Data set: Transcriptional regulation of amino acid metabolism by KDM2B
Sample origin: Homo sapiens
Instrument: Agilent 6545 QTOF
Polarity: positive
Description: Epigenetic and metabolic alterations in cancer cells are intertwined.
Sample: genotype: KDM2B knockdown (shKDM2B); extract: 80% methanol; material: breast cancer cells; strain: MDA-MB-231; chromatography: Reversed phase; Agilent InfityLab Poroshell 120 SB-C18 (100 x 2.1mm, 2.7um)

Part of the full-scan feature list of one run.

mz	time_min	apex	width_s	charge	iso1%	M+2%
136.989	0.77	3.6e5	6	-	-	-
136.953	0.87	3.7e5	15	-	-	-
114.055	0.88	2.4e5	3	-	-	-
360.168	0.93	2.0e5	4	2	38	-
125.039	0.94	5.7e5	3	-	-	-
111.023	0.94	3.9e5	6	-	-	-
245.081	0.94	2.4e5	4	-	-	-
302.139	0.94	1.8e5	6	-	-	-
183.141	0.95	8.0e5	10	-	-	-
205.437	0.95	4.2e5	8	3	26	-
246.090	0.95	2.3e5	4	-	-	-
291.639	0.96	1.5e6	8	2	24	-
343.144	0.96	1.1e6	6	2	32	-
200.766	0.96	1.1e6	8	3	21	-
230.117	0.96	5.1e5	6	-	-	-
287.174	0.96	3.1e5	6	-	-	-
214.139	0.97	1.6e6	5	-	-	-
102.617	0.97	1.1e6	9	-	-	-
271.197	0.97	7.3e5	5	1	16	15
325.627	0.98	6.2e5	5	2	37	-
100.076	0.98	4.9e5	24	-	-	-
136.602	0.98	3.2e5	8	-	-	-
114.091	0.98	2.7e5	4	-	-	-
109.597	0.98	2.3e5	7	-	-	-
328.119	1.00	7.0e5	4	1	31	22
301.647	1.00	5.7e5	8	-	-	-
362.956	1.00	3.6e5	3	-	-	-
344.097	1.00	3.4e5	4	1	22	-
216.137	1.00	3.0e5	5	-	-	-
346.908	1.00	2.5e5	4	-	-	-
360.923	1.00	2.4e5	3	-	-	-
235.946	1.00	2.3e5	3	-	-	-
198.939	1.00	2.3e5	5	-	-	-
219.190	1.00	2.2e5	9	-	-	-
416.915	1.00	2.1e5	3	-	-	-
254.083	1.00	2.0e5	5	-	-	-
236.958	1.00	1.8e5	4	-	-	-
385.178	1.00	1.7e5	4	-	-	-
248.976	1.01	1.5e6	5	1	14	-
234.961	1.01	1.4e6	5	-	-	-
161.029	1.01	1.1e6	5	-	-	-
286.958	1.01	7.1e5	4	-	-	-
200.972	1.01	6.0e5	4	-	-	-
144.948	1.01	5.7e5	5	-	-	-
160.045	1.01	5.2e5	4	-	-	-
262.992	1.01	5.2e5	4	-	-	-
330.931	1.01	4.4e5	4	1	33	-
344.946	1.01	4.2e5	4	1	31	-
300.974	1.01	4.2e5	4	-	-	-
174.638	1.01	3.6e5	10	-	-	-
348.940	1.01	3.6e5	3	1	34	25
157.082	1.01	3.0e5	3	-	-	-
442.877	1.01	2.9e5	3	-	-	-
287.958	1.01	2.8e5	4	-	-	-
263.941	1.01	2.5e5	5	-	-	-
277.957	1.01	2.3e5	5	-	-	-
302.936	1.01	2.1e5	3	-	-	-
414.954	1.01	2.0e5	3	-	-	-
400.938	1.01	1.9e5	3	-	-	-
318.984	1.01	1.9e5	3	-	-	-
201.973	1.01	1.8e5	3	-	-	-
183.976	1.01	1.8e5	5	-	-	-
264.954	1.01	1.7e5	4	-	-	-
316.951	1.01	1.7e5	3	-	-	-
153.007	1.02	1.5e6	4	-	-	-
88.991	1.02	1.3e6	5	-	-	-
172.979	1.02	1.3e6	5	-	-	-
125.986	1.02	1.1e6	6	-	-	-
110.009	1.02	1.1e6	5	-	-	-
140.952	1.02	9.2e5	5	-	-	-
143.997	1.02	9.0e5	6	-	-	-
181.002	1.02	8.6e5	6	-	-	-
174.975	1.02	8.1e5	4	-	-	-
214.988	1.02	7.5e5	5	1	21	-
114.988	1.02	7.2e5	5	-	-	-
132.077	1.02	6.5e5	5	-	-	-
158.012	1.02	6.0e5	5	-	-	-
94.104	1.02	4.3e5	10	-	-	-
85.591	1.02	3.7e5	9	-	-	-
195.017	1.02	3.3e5	5	-	-	-
258.927	1.02	2.7e5	4	-	-	-
217.950	1.02	2.5e5	4	-	-	-
93.022	1.02	2.1e5	4	-	-	-
202.970	1.02	1.9e5	4	-	-	-
158.165	1.02	1.9e5	3	-	-	-
599.165	1.02	1.8e5	3	-	-	-
311.141	1.02	1.7e5	5	-	-	-
112.006	1.02	1.7e5	4	-	-	-
146.029	1.03	7.2e5	5	-	-	-
176.974	1.03	6.0e5	5	-	-	-
282.127	1.03	5.8e5	3	-	-	-
109.035	1.03	3.3e5	5	-	-	-
386.924	1.04	1.4e6	3	-	-	-
334.914	1.04	1.3e6	3	-	-	-
454.911	1.04	1.2e6	3	-	-	-
268.960	1.04	1.2e6	3	1	26	-
402.901	1.04	1.1e6	3	-	-	-
266.927	1.04	9.3e5	3	-	-	-
470.889	1.04	8.8e5	3	-	-	-
282.976	1.04	7.6e5	3	-	-	-
284.937	1.04	6.2e5	3	-	-	-
319.938	1.04	5.4e5	3	-	-	-
298.953	1.04	3.4e5	3	-	-	-
601.286	1.04	3.2e5	2	-	-	-
168.996	1.05	1.6e6	3	-	-	-
206.954	1.05	1.3e6	4	-	-	-
205.957	1.05	1.1e6	3	-	-	-
522.898	1.05	9.1e5	3	-	-	-
170.957	1.05	8.7e5	5	-	-	-
538.877	1.05	6.9e5	3	-	-	-
606.865	1.05	6.0e5	3	-	-	-
156.977	1.05	2.7e5	4	-	-	-
725.859	1.06	1.6e6	3	1	60	-
225.204	1.06	6.8e5	5	-	-	-
794.848	1.06	6.6e5	3	-	-	-
521.897	1.06	6.3e5	3	-	-	-
688.856	1.06	4.8e5	3	-	-	-
392.936	1.06	3.7e5	3	-	-	-
782.849	1.06	3.7e5	2	-	-	-
862.838	1.06	3.4e5	3	-	-	-
756.842	1.06	2.6e5	3	-	-	-
448.862	1.06	2.4e5	3	-	-	-
555.891	1.07	1.6e6	3	-	-	-
628.859	1.07	1.5e6	3	1	20	-
718.835	1.07	1.5e6	3	-	-	-
812.831	1.07	1.5e6	2	-	-	-
764.833	1.07	1.4e6	3	-	-	-
884.829	1.07	1.4e6	3	1	30	-
597.873	1.07	1.3e6	2	-	-	-
767.840	1.07	1.2e6	2	-	-	-
256.962	1.07	1.2e6	3	-	-	-
827.839	1.07	1.1e6	2	-	-	-
733.847	1.07	1.1e6	2	-	-	-
563.879	1.07	1.0e6	3	-	-	-
952.817	1.07	1.0e6	3	-	-	-
191.076	1.07	6.8e5	5	-	-	-
590.385	1.07	6.2e5	3	-	-	-
406.948	1.07	6.0e5	3	-	-	-
658.374	1.07	5.9e5	3	-	-	-
610.879	1.07	5.4e5	2	-	-	-
722.849	1.07	5.0e5	3	-	-	-
495.891	1.07	4.9e5	2	-	-	-
327.051	1.07	4.1e5	3	-	-	-
259.064	1.07	3.8e5	3	-	-	-
643.863	1.07	3.7e5	2	-	-	-
441.296	1.09	5.8e5	6	-	-	-
181.094	1.09	5.7e5	4	-	-	-
115.037	1.09	5.2e5	5	-	-	-
293.151	1.09	4.5e5	6	-	-	-
82.027	1.09	2.4e5	6	-	-	-
96.042	1.09	2.2e5	7	-	-	-
160.181	1.10	1.6e6	9	1	9	-
263.146	1.10	8.0e5	5	-	-	-
185.042	1.10	5.1e5	3	-	-	-
236.071	1.10	3.5e5	5	-	-	-
124.937	1.11	1.2e6	3	-	-	-
582.271	1.11	9.6e5	3	-	-	-
166.934	1.11	5.4e5	3	-	-	-
302.828	1.12	1.6e6	2	-	-	-
234.893	1.12	1.1e6	3	-	-	-
304.826	1.12	1.1e6	2	-	-	-
144.952	1.12	7.6e5	3	-	-	-
246.867	1.12	6.3e5	3	-	-	-
182.902	1.12	4.7e5	3	-	-	-
202.903	1.13	1.3e6	9	-	-	-
298.818	1.13	1.3e6	7	-	-	-
582.665	1.13	1.0e6	2	-	-	-
648.568	1.17	4.2e5	5	-	-	-
704.530	1.17	3.7e5	5	-	-	-
724.483	1.17	3.4e5	4	-	-	-
627.567	1.17	2.9e5	3	-	-	-
854.470	1.17	2.5e5	4	-	-	-
621.575	1.17	1.9e5	3	-	-	-
506.625	1.18	1.4e6	5	-	-	-
632.594	1.18	1.3e6	6	-	-	-
486.657	1.18	1.3e6	5	-	-	-
504.628	1.18	1.3e6	5	-	-	-
618.597	1.18	1.2e6	3	-	-	-
156.877	1.18	1.2e6	5	-	-	-
630.594	1.18	1.2e6	5	-	-	-
564.585	1.18	1.1e6	5	-	-	-
562.586	1.18	1.0e6	4	-	-	-
530.652	1.18	1.0e6	5	-	-	-
474.691	1.18	9.9e5	5	-	-	-
790.471	1.18	9.6e5	3	-	-	-
532.649	1.18	9.5e5	4	-	-	-
676.552	1.18	9.4e5	3	-	-	-
734.512	1.18	8.6e5	4	-	-	-
690.553	1.18	8.6e5	5	-	-	-
622.543	1.18	8.0e5	4	-	-	-
470.697	1.18	7.9e5	5	-	-	-
114.893	1.18	7.4e5	4	-	-	-
672.560	1.18	7.4e5	3	-	-	-
590.608	1.18	6.1e5	5	-	-	-
588.610	1.18	6.0e5	5	-	-	-
288.768	1.18	5.6e5	5	-	-	-
111.089	1.18	5.3e5	7	-	-	-
612.606	1.18	5.2e5	5	-	-	-
736.508	1.18	5.2e5	3	-	-	-
706.525	1.18	4.8e5	5	-	-	-
808.443	1.18	4.6e5	3	-	-	-
286.771	1.18	4.5e5	5	-	-	-
534.646	1.18	4.4e5	4	-	-	-
646.571	1.18	4.2e5	5	-	-	-
708.523	1.18	4.2e5	4	-	-	-
592.605	1.18	4.1e5	5	-	-	-
346.727	1.18	4.0e5	4	-	-	-
670.565	1.18	3.7e5	4	-	-	-
602.574	1.18	3.7e5	4	-	-	-
764.483	1.18	3.6e5	4	-	-	-
806.447	1.18	3.6e5	3	-	-	-
766.480	1.18	3.3e5	3	-	-	-
586.615	1.18	3.1e5	3	-	-	-
462.644	1.18	3.0e5	4	-	-	-
850.429	1.18	2.9e5	3	-	-	-
746.513	1.18	2.6e5	4	-	-	-
300.815	1.18	2.5e5	3	-	-	-
230.810	1.18	2.4e5	3	-	-	-
924.377	1.18	2.3e5	3	-	-	-
170.854	1.18	2.2e5	3	-	-	-
510.709	1.19	1.7e6	3	-	-	-
496.686	1.19	1.6e6	3	-	-	-
472.694	1.19	1.5e6	6	-	-	-
566.671	1.19	1.5e6	3	-	-	-
614.602	1.19	1.5e6	4	-	-	-
568.669	1.19	1.5e6	3	-	-	-
354.779	1.19	1.3e6	6	-	-	-
336.833	1.19	1.3e6	2	-	-	-
512.682	1.19	1.3e6	6	-	-	-
356.776	1.19	1.3e6	6	-	-	-
626.625	1.19	1.2e6	2	-	-	-
234.893	1.19	1.2e6	2	-	-	-
414.735	1.19	1.1e6	6	-	-	-
554.647	1.19	1.1e6	4	-	-	-
624.629	1.19	1.0e6	3	-	-	-
674.557	1.19	9.7e5	3	-	-	-
792.469	1.19	9.0e5	3	-	-	-
412.738	1.19	8.6e5	5	-	-	-
684.583	1.19	8.5e5	3	-	-	-
732.514	1.19	7.4e5	4	-	-	-
742.542	1.19	5.9e5	3	-	-	-
416.732	1.19	5.9e5	5	-	-	-
730.519	1.19	5.8e5	3	-	-	-
686.583	1.19	5.4e5	3	-	-	-
100.917	1.19	4.8e5	4	-	-	-
157.014	1.19	4.7e5	3	-	-	-
528.655	1.19	4.7e5	5	-	-	-
358.773	1.19	4.2e5	3	-	-	-
404.686	1.19	3.9e5	4	-	-	-
810.440	1.19	3.8e5	3	-	-	-
204.922	1.19	3.7e5	3	-	-	-
740.546	1.19	3.6e5	3	-	-	-
540.681	1.19	3.5e5	3	-	-	-
816.473	1.19	3.4e5	3	-	-	-
542.678	1.19	2.7e5	3	-	-	-
98.022	1.19	2.2e5	3	-	-	-
172.851	1.19	2.1e5	4	-	-	-
400.757	1.20	1.7e6	4	-	-	-
608.566	1.20	1.5e6	5	-	-	-
366.913	1.20	1.5e6	3	-	-	-
604.571	1.20	1.4e6	5	-	-	-
364.915	1.20	1.3e6	3	-	-	-
157.170	1.20	1.3e6	3	-	-	-
250.996	1.20	1.2e6	4	-	-	-
338.050	1.20	1.1e6	5	-	-	-
424.871	1.20	9.5e5	3	-	-	-
225.034	1.20	9.4e5	3	-	-	-
634.591	1.20	9.0e5	4	-	-	-
784.438	1.20	9.0e5	5	-	-	-
610.563	1.20	8.7e5	4	-	-	-
401.913	1.20	8.4e5	3	-	-	-
664.525	1.20	8.4e5	5	-	-	-
422.874	1.20	8.1e5	3	-	-	-
403.909	1.20	8.0e5	3	-	-	-
287.992	1.20	7.6e5	3	-	-	-
245.233	1.20	7.1e5	3	-	-	-
570.639	1.20	7.1e5	6	-	-	-
692.550	1.20	6.9e5	4	-	-	-
124.037	1.20	6.9e5	4	-	-	-
688.557	1.20	6.8e5	5	-	-	-
482.830	1.20	6.6e5	3	-	-	-
328.997	1.20	6.5e5	3	-	-	-
197.100	1.20	6.4e5	4	-	-	-
316.986	1.20	5.6e5	3	-	-	-
484.826	1.20	4.1e5	3	-	-	-
748.510	1.20	3.9e5	5	-	-	-
340.047	1.20	3.7e5	5	-	-	-
519.827	1.20	3.6e5	4	-	-	-
840.447	1.20	3.3e5	4	-	-	-
307.652	1.20	3.0e5	3	-	-	-
161.128	1.20	2.7e5	5	-	-	-
329.923	1.21	1.7e6	3	-	-	-
494.843	1.21	1.5e6	3	-	-	-
782.442	1.21	1.5e6	4	-	-	-
151.047	1.21	1.5e6	5	-	-	-
780.445	1.21	1.4e6	4	-	-	-
308.954	1.21	1.3e6	3	-	-	-
379.930	1.21	1.1e6	3	-	-	-
492.845	1.21	1.1e6	2	-	-	-
387.882	1.21	1.0e6	2	-	-	-
331.920	1.21	9.9e5	3	-	-	-
518.720	1.21	9.8e5	2	-	-	-
389.878	1.21	9.5e5	3	-	-	-
447.837	1.21	8.9e5	3	-	-	-
798.416	1.21	8.7e5	4	-	-	-
844.440	1.21	8.1e5	2	-	-	-
445.840	1.21	7.6e5	3	-	-	-
381.927	1.21	6.7e5	3	-	-	-
786.435	1.21	6.7e5	4	-	-	-
426.915	1.21	6.6e5	3	-	-	-
800.413	1.21	6.2e5	4	-	-	-
846.439	1.21	6.1e5	3	-	-	-
778.449	1.21	5.6e5	4	-	-	-
337.905	1.21	5.3e5	3	-	-	-
434.887	1.21	5.1e5	3	-	-	-
150.013	1.21	5.1e5	4	-	-	-
505.796	1.21	4.8e5	3	-	-	-
339.902	1.21	4.7e5	4	-	-	-
281.943	1.21	4.4e5	3	-	-	-
842.445	1.21	4.3e5	5	-	-	-
155.043	1.21	4.3e5	5	-	-	-
370.954	1.21	4.0e5	3	-	-	-
497.844	1.21	3.9e5	4	-	-	-
509.837	1.21	3.3e5	4	-	-	-
345.858	1.21	3.3e5	4	-	-	-
397.861	1.21	3.0e5	3	-	-	-
581.826	1.21	2.8e5	4	-	-	-
238.045	1.21	2.7e5	9	-	-	-
205.068	1.22	1.4e6	6	-	-	-
391.924	1.22	1.2e6	5	-	-	-
368.957	1.22	9.4e5	4	-	-	-
251.979	1.22	9.3e5	5	-	-	-
399.144	1.22	7.4e5	3	-	-	-
449.882	1.22	6.9e5	4	-	-	-
556.842	1.22	5.4e5	5	-	-	-
246.181	1.22	4.9e5	4	-	-	-
350.228	1.22	4.4e5	4	-	-	-
341.946	1.22	4.1e5	5	-	-	-
223.984	1.22	3.6e5	3	-	-	-
428.913	1.22	3.5e5	5	-	-	-
177.024	1.22	2.1e5	3	-	-	-
385.969	1.22	2.1e5	5	-	-	-
284.888	1.23	1.3e6	7	-	-	-
283.987	1.23	1.3e6	4	-	-	-
378.824	1.23	1.3e6	7	-	-	-
438.928	1.23	1.1e6	5	-	-	-
296.066	1.23	9.0e5	5	-	-	-
440.925	1.23	8.6e5	5	1	40	-
511.882	1.23	7.5e5	4	-	-	-
207.998	1.23	7.3e5	5	-	-	-
108.012	1.23	7.0e5	5	-	-	-
498.782	1.23	6.6e5	6	-	-	-
383.972	1.23	6.1e5	4	-	-	-
347.995	1.23	5.6e5	4	-	-	-
349.121	1.23	5.2e5	3	-	-	-
393.920	1.23	4.2e5	3	-	-	-
349.939	1.23	3.8e5	5	-	-	-
451.878	1.23	3.8e5	4	-	-	-
252.107	1.23	3.6e5	4	-	-	-
371.103	1.23	3.3e5	4	-	-	-
361.058	1.23	3.2e5	3	-	-	-
558.887	1.23	2.9e5	4	-	-	-
300.862	1.23	2.8e5	5	-	-	-
378.068	1.23	2.6e5	3	-	-	-
407.897	1.23	2.6e5	5	-	-	-
469.897	1.23	2.5e5	5	-	-	-
488.916	1.23	2.4e5	4	-	-	-
514.027	1.23	2.4e5	3	-	-	-
513.880	1.23	2.1e5	3	-	-	-
460.910	1.23	2.1e5	4	-	-	-
502.016	1.23	2.0e5	5	-	-	-
443.927	1.23	2.0e5	4	-	-	-
522.762	1.23	1.7e5	7	-	-	-
322.862	1.24	1.4e6	6	-	-	-
453.923	1.24	1.3e6	5	-	-	-
86.060	1.24	1.1e6	5	-	-	-
87.044	1.24	1.0e6	5	-	-	-
301.029	1.24	1.0e6	4	-	-	-
372.086	1.24	9.4e5	3	-	-	-
382.966	1.24	8.7e5	5	-	-	-
408.976	1.24	8.4e5	3	-	-	-
430.957	1.24	8.1e5	4	-	-	-
350.105	1.24	7.4e5	3	-	-	-
573.882	1.24	7.0e5	4	-	-	-
254.149	1.24	7.0e5	3	-	-	-
279.047	1.24	6.1e5	3	-	-	-
386.993	1.24	5.5e5	3	-	-	-
500.928	1.24	5.4e5	5	-	-	-
400.050	1.24	5.0e5	4	-	-	-
316.111	1.24	4.4e5	3	-	-	-
305.974	1.24	3.8e5	3	-	-	-
216.063	1.24	3.7e5	4	-	-	-
322.110	1.24	3.6e5	3	-	-	-
462.805	1.24	3.6e5	5	-	-	-
297.131	1.24	3.5e5	2	-	-	-
276.984	1.24	3.3e5	6	-	-	-
94.065	1.24	3.3e5	5	-	-	-
396.944	1.24	2.2e5	4	-	-	-
351.141	1.24	2.2e5	3	-	-	-
503.929	1.24	2.0e5	4	-	-	-
